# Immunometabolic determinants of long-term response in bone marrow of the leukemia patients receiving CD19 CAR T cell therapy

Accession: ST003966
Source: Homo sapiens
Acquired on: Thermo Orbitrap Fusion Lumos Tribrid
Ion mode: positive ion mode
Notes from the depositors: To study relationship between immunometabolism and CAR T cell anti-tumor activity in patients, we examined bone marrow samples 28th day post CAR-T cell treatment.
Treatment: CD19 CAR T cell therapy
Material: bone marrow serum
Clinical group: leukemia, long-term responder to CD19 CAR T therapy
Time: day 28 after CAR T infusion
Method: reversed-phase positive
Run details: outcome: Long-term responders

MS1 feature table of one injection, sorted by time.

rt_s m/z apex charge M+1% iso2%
628 553.1866 6.5e5 - - -
629 101.5087 2.4e6 - - -
629 320.1681 9.3e5 2 37 -
629 792.5476 8.0e5 - - -
629 209.0129 7.8e5 - - -
629 507.3658 6.4e5 - - -
629 293.8855 1.8e6 - - -
629 637.4937 1.2e6 - - -
629 101.0116 1.2e6 - - -
629 294.8833 6.8e5 - - -
629 777.0560 6.2e5 - - -
630 311.6618 2.3e6 - - -
630 586.4341 1.1e6 2 78 -
630 178.2865 1.6e6 - - -
630 311.1626 1.6e6 - - -
630 112.5195 1.2e6 - - -
630 675.4683 9.0e5 - - -
630 513.3870 8.8e5 - - -
631 556.4417 2.0e6 1 34 -
631 659.4816 9.5e5 - - -
631 463.3424 7.3e5 - - -
631 734.0059 6.1e5 - - -
632 600.4684 1.5e6 1 54 -
632 754.5388 8.9e5 2 83 -
632 325.2009 6.9e5 - - -
633 228.2324 3.1e6 - - -
633 468.3893 1.9e6 1 42 -
633 442.2718 2.4e6 2 57 -
633 512.4156 2.2e6 - - -
633 190.0009 2.1e6 - - -
633 441.7720 2.1e6 - - -
633 211.2056 2.0e6 - - -
633 285.2425 1.6e6 - - -
633 508.1014 1.3e6 - - -
633 549.1281 1.1e6 - - -
633 440.2561 9.0e5 2 89 -
633 550.1275 7.5e5 - - -
633 507.1029 6.9e5 - - -
633 552.8310 6.8e5 - - -
634 191.9963 1.1e6 - - -
634 178.2883 2.5e6 - - -
634 732.5470 2.3e6 - - -
634 540.5348 1.8e6 - - -
634 424.3635 1.5e6 - - -
634 442.3889 9.2e5 - - -
634 465.3571 8.5e5 - - -
634 397.3313 8.2e5 - - -
634 685.4723 6.6e5 - - -
634 723.0035 6.4e5 - - -
634 824.5743 6.1e5 - - -
635 688.5206 1.9e6 - - -
635 112.5195 1.4e6 - - -
635 637.4677 9.6e5 2 56 -
636 334.9120 2.6e6 - - -
636 644.4945 1.9e6 1 44 -
636 564.4212 1.0e6 2 46 -
636 100.5129 3.1e6 - - -
636 122.0964 3.0e6 - - -
636 464.3136 2.3e6 1 26 -
636 719.4967 8.7e5 - - -
637 600.4683 2.7e6 - - -
637 350.2901 1.2e6 - - -
637 311.8961 7.8e5 - - -
637 508.3396 1.8e6 1 37 -
637 678.4736 8.1e5 - - -
638 115.9641 3.3e6 - - -
638 556.4418 2.4e6 - - -
638 100.0137 1.9e6 - - -
638 501.3943 9.2e5 - - -
638 428.3369 6.6e5 - - -
639 512.4155 2.9e6 - - -
639 516.2852 7.2e5 - - -
639 123.0804 4.3e6 - - -
639 468.3894 2.2e6 - - -
639 292.8878 1.8e6 - - -
639 284.9109 1.5e6 - - -
639 828.6084 1.2e6 - - -
639 394.3164 8.1e5 - - -
639 571.3591 7.9e5 - - -
639 117.9697 7.2e5 - - -
639 615.4551 6.4e5 - - -
639 542.4072 6.3e5 - - -
639 738.5050 6.0e5 - - -
640 178.2896 2.6e6 - - -
640 424.3635 1.6e6 - - -
641 363.3106 1.4e6 - - -
641 380.3370 1.3e6 - - -
641 389.3416 1.1e6 - - -
641 407.3524 9.8e5 - - -
641 319.2844 3.5e6 - - -
641 463.1307 3.0e6 - - -
641 336.3109 3.0e6 1 18 -
641 371.1010 2.6e6 - - -
641 364.3422 1.9e6 - - -
641 570.3553 1.9e6 - - -
641 223.0639 1.7e6 - - -
641 297.0827 1.7e6 - - -
641 341.2663 1.7e6 - - -
641 467.3730 1.6e6 - - -
641 299.0620 1.5e6 - - -
641 445.1199 1.3e6 - - -
641 355.0699 1.2e6 - - -
641 248.0590 1.1e6 - - -
641 480.1568 1.0e6 - - -
641 792.5422 8.8e5 - - -
641 707.4900 7.5e5 - - -
641 279.2318 7.3e5 - - -
641 449.3627 7.2e5 - - -
641 133.1011 6.5e5 - - -
641 294.1338 6.4e5 - - -
642 336.1497 4.3e6 - - -
642 337.1472 2.1e6 - - -
642 526.1051 1.9e6 1 30 -
642 716.2970 8.4e5 - - -
642 436.0749 7.9e5 - - -
642 525.1067 1.4e6 - - -
643 746.5627 1.5e6 1 41 -
643 795.5461 1.0e6 - - -
643 704.8194 1.0e6 - - -
643 821.5671 8.6e5 - - -
643 689.8788 6.2e5 - - -
643 736.9085 6.0e5 - - -
644 830.5676 6.3e5 - - -
645 811.6034 1.4e6 - - -
645 703.5395 9.3e5 - - -
645 736.5074 9.1e5 - - -
645 790.5886 7.0e5 - - -
645 447.3468 6.2e5 - - -
645 766.5328 6.0e5 - - -
645 178.2891 2.2e6 - - -
645 100.0140 1.7e6 - - -
645 729.1693 1.0e6 - - -
645 753.5168 8.6e5 - - -
645 785.0377 6.6e5 - - -
645 710.4910 6.4e5 - - -
646 352.3209 1.7e6 - - -
646 711.9914 7.8e5 - - -
646 324.8832 6.2e5 - - -
646 123.0804 4.3e6 - - -
646 658.5100 3.0e6 1 41 -
646 702.5356 1.9e6 - - -
646 544.3141 6.6e5 - - -
646 531.2748 6.1e5 - - -
647 614.4837 4.5e6 1 41 -
647 206.6046 2.4e6 - - -
647 263.2370 1.8e6 - - -
647 206.1057 1.6e6 - - -
647 411.2020 8.7e5 - - -
647 383.2434 8.6e5 - - -
647 190.9988 8.6e5 - - -
647 576.3345 6.9e5 - - -
647 286.9069 6.9e5 - - -
647 512.4313 6.1e5 - - -
647 777.5367 1.1e6 - - -
647 704.4900 1.0e6 - - -
647 706.9871 6.7e5 - - -
647 787.5389 6.6e5 - - -
647 777.7372 6.5e5 - - -
648 385.1672 3.1e6 - - -
648 333.2999 9.1e5 - - -
648 701.4870 7.0e5 - - -
648 344.2428 6.9e5 - - -
648 770.5265 6.3e5 - - -
648 699.9855 6.3e5 - - -
648 726.5073 6.1e5 - - -
649 386.1653 4.8e6 1 24 -
649 421.2574 6.3e5 - - -
649 760.8543 6.3e5 - - -
649 268.2455 3.3e6 - - -
649 178.2879 2.1e6 - - -
649 456.4049 7.9e5 - - -
649 757.5220 7.6e5 - - -
649 193.1223 7.1e5 - - -
649 702.4829 6.1e5 - - -
650 654.3321 5.3e6 - - -
650 778.0343 8.8e5 - - -
650 302.1406 7.4e5 - - -
650 730.9079 7.3e5 - - -
650 142.9867 6.6e5 - - -
650 738.6758 6.4e5 - - -
650 470.3838 6.0e5 - - -
650 487.3604 6.0e5 - - -
650 438.3790 4.8e6 1 28 -
650 517.1155 9.0e5 - - -
651 367.1889 3.2e6 - - -
651 100.0140 1.9e6 - - -
651 369.1857 1.1e6 - - -
651 434.2384 6.0e5 - - -
651 770.3608 6.0e5 - - -
651 422.3842 1.4e6 - - -
651 786.5938 1.2e6 - - -
651 443.3342 1.1e6 - - -
651 355.2824 8.9e5 - - -
651 566.5697 8.2e5 - - -
651 379.3207 7.8e5 - - -
651 239.1490 7.1e5 - - -
651 724.0007 6.5e5 - - -
651 491.3731 6.3e5 - - -
652 731.5028 1.1e6 - - -
652 466.4101 1.0e6 - - -
652 722.1007 1.0e6 - - -
652 769.1314 9.9e5 - - -
652 692.4805 8.8e5 - - -
652 815.5604 8.0e5 - - -
652 739.9131 7.0e5 - - -
652 683.8780 6.9e5 - - -
652 510.4358 6.7e5 - - -
653 394.3527 2.9e6 1 27 -
653 427.3030 2.3e6 - - -
653 350.3264 1.9e6 - - -
653 387.3105 1.4e6 - - -
653 751.5209 1.3e6 - - -
653 377.3260 1.2e6 - - -
653 824.5705 9.4e5 - - -
653 751.1196 8.7e5 - - -
653 731.1081 7.9e5 - - -
653 798.1503 7.8e5 - - -
653 139.1118 7.1e5 - - -
653 755.5290 6.2e5 - - -
653 178.2880 2.7e6 - - -
653 378.3578 1.4e6 - - -
653 814.0601 8.1e5 - - -
653 778.5315 7.6e5 - - -
653 759.9259 7.1e5 - - -
653 697.4797 6.7e5 - - -
653 689.9771 6.5e5 - - -
654 763.0279 8.5e5 - - -
654 745.5147 7.4e5 - - -
654 326.3056 7.2e5 - - -
654 800.7529 6.2e5 - - -
654 739.5106 9.8e5 - - -
654 780.7393 7.1e5 - - -
655 896.4626 1.9e6 - - -
655 724.5041 1.5e6 - - -
655 748.5163 1.5e6 - - -
655 679.4479 1.4e6 - - -
655 502.1051 1.3e6 - - -
655 501.1066 1.3e6 - - -
655 353.1770 9.5e5 - - -
655 742.5136 8.4e5 1 68 -
655 716.6602 8.3e5 - - -
655 355.0698 8.0e5 - - -
655 792.0482 7.4e5 - - -
655 713.0963 7.3e5 - - -
655 830.5693 7.3e5 - - -
655 768.7316 6.9e5 - - -
655 352.1781 4.0e6 - - -
655 122.0964 4.0e6 - - -
655 363.1633 2.4e6 - - -
655 354.1738 1.4e6 - - -
655 668.2988 1.1e6 - - -
655 713.4957 9.8e5 - - -
655 425.2150 9.3e5 - - -
655 798.5497 8.6e5 - - -
655 696.4758 8.2e5 - - -
655 319.1947 8.1e5 - - -
655 550.3864 7.5e5 - - -
655 768.9311 7.5e5 - - -
655 742.3143 7.3e5 - - -
655 269.2487 6.6e5 - - -
656 123.0804 5.2e6 - - -
656 765.5274 1.5e6 2 48 -
656 760.1250 9.4e5 - - -
656 809.7595 6.7e5 - - -
656 787.5386 6.7e5 - - -
657 186.9867 1.0e6 - - -
657 292.8877 1.2e6 - - -
657 762.7291 8.4e5 - - -
657 724.1659 6.9e5 - - -
657 350.2173 6.8e5 - - -
657 377.2363 6.2e5 - - -
657 228.1961 6.1e5 - - -
657 719.1666 6.0e5 - - -
658 381.3363 2.1e6 - - -
658 426.3945 1.9e6 - - -
658 162.9674 1.7e6 - - -
658 112.5196 1.6e6 - - -
658 363.3258 1.2e6 - - -
658 195.1380 6.7e5 - - -
658 453.3187 4.7e6 1 28 -
658 565.5664 2.2e6 - - -
658 413.3264 1.6e6 - - -
658 733.5107 1.3e6 2 67 -
658 789.5431 9.7e5 - - -
658 716.8285 6.3e5 - - -
659 818.5614 8.5e5 - - -
659 460.2034 6.9e5 - - -
659 532.3113 6.9e5 - - -
659 167.1066 6.3e5 - - -
659 348.2380 6.2e5 - - -
659 214.6190 1.3e6 - - -
659 573.3871 1.1e6 - - -
659 530.4413 9.5e5 - - -
659 109.1012 8.9e5 - - -
659 272.1494 8.4e5 - - -
659 474.3062 8.3e5 - - -
659 267.1591 7.8e5 - - -
659 155.1067 7.8e5 - - -
659 801.3550 7.7e5 - - -
659 762.9290 7.7e5 - - -
659 141.9888 7.4e5 - - -
659 416.2281 7.1e5 - - -
659 325.2007 7.0e5 - - -
659 763.1288 6.9e5 - - -
659 133.1011 6.4e5 - - -
659 421.2589 6.3e5 - - -
659 518.2969 6.0e5 - - -
660 313.2739 3.7e6 - - -
660 535.3972 3.2e6 1 24 -
660 224.1233 1.8e6 - - -
660 244.1376 1.5e6 - - -
660 433.2093 1.3e6 - - -
660 792.5485 1.0e6 - - -
660 397.2203 9.1e5 - - -
660 745.3180 8.2e5 - - -
660 751.0197 7.4e5 - - -
660 257.2474 7.3e5 - - -
660 525.2674 6.4e5 - - -
660 115.0753 6.2e5 - - -
660 791.9471 9.3e5 - - -
660 724.9052 8.1e5 - - -
660 694.8160 7.4e5 - - -
660 763.5277 7.3e5 - - -
660 488.2853 7.2e5 - - -
661 323.1468 1.3e6 - - -
661 423.2356 1.0e6 - - -
661 355.1732 9.1e5 - - -
661 266.1387 8.6e5 - - -
661 446.3115 7.1e5 - - -
661 500.4308 6.3e5 - - -
661 435.2000 6.2e5 - - -
662 721.3294 3.7e6 - - -
662 518.3218 3.4e6 - - -
662 141.9936 3.4e6 - - -
662 722.3302 3.2e6 - - -
662 451.3031 3.0e6 - - -
662 353.1572 2.6e6 - - -
662 379.1916 2.4e6 - - -
662 420.2594 1.9e6 - - -
662 559.3966 1.8e6 - - -
662 527.1227 1.7e6 - - -
662 112.5195 1.5e6 - - -
662 339.1416 1.5e6 - - -
662 395.2046 1.3e6 - - -
662 383.1678 1.3e6 - - -
662 528.1205 1.2e6 - - -
662 409.1836 1.2e6 - - -
662 441.2098 1.0e6 - - -
662 469.2407 9.6e5 - - -
662 824.5750 9.5e5 - - -
662 116.9719 9.3e5 - - -
662 599.2644 9.2e5 - - -
662 533.3819 9.1e5 - - -
662 449.3627 9.1e5 - - -
662 379.1728 8.9e5 - - -
662 716.5527 8.9e5 - - -
662 390.2124 8.6e5 - - -
662 436.2540 8.5e5 - - -
662 713.2974 8.4e5 - - -
662 393.1887 8.4e5 - - -
662 288.1809 8.3e5 - - -
662 506.2959 8.2e5 - - -
662 279.2318 7.9e5 - - -
662 808.5819 7.8e5 - - -
662 434.2385 7.4e5 - - -
662 165.0910 6.9e5 - - -
662 344.2431 6.6e5 - - -
662 525.3034 6.5e5 - - -
662 502.3009 6.3e5 - - -
662 770.3669 5.0e6 1 64 60
662 346.2223 2.9e6 - - -
662 587.5484 2.7e6 1 30 -
662 806.5669 2.6e6 - - -
662 431.3519 2.5e6 1 37 -
662 477.3553 2.3e6 - - -
662 381.1885 1.9e6 - - -
662 100.9670 1.9e6 - - -
662 489.3550 1.8e6 - - -
662 367.1727 1.8e6 - - -
662 425.2149 1.8e6 - - -
662 672.5261 1.7e6 - - -
662 463.3397 1.7e6 - - -
662 397.1834 1.7e6 - - -
662 439.2303 1.7e6 - - -
662 411.1992 1.7e6 - - -
662 536.1327 1.6e6 - - -
662 455.2254 1.5e6 - - -
662 388.2330 1.5e6 - - -
662 517.3868 1.5e6 - - -
662 577.1593 1.4e6 - - -
662 309.1312 1.4e6 - - -
662 423.1992 1.2e6 - - -
662 365.1939 1.1e6 - - -
662 487.3398 1.1e6 - - -
662 437.2147 1.1e6 - - -
662 850.5888 1.0e6 - - -
662 453.2096 1.0e6 - - -
662 341.1949 1.0e6 - - -
662 497.2724 9.9e5 - - -
662 483.2563 9.8e5 - - -
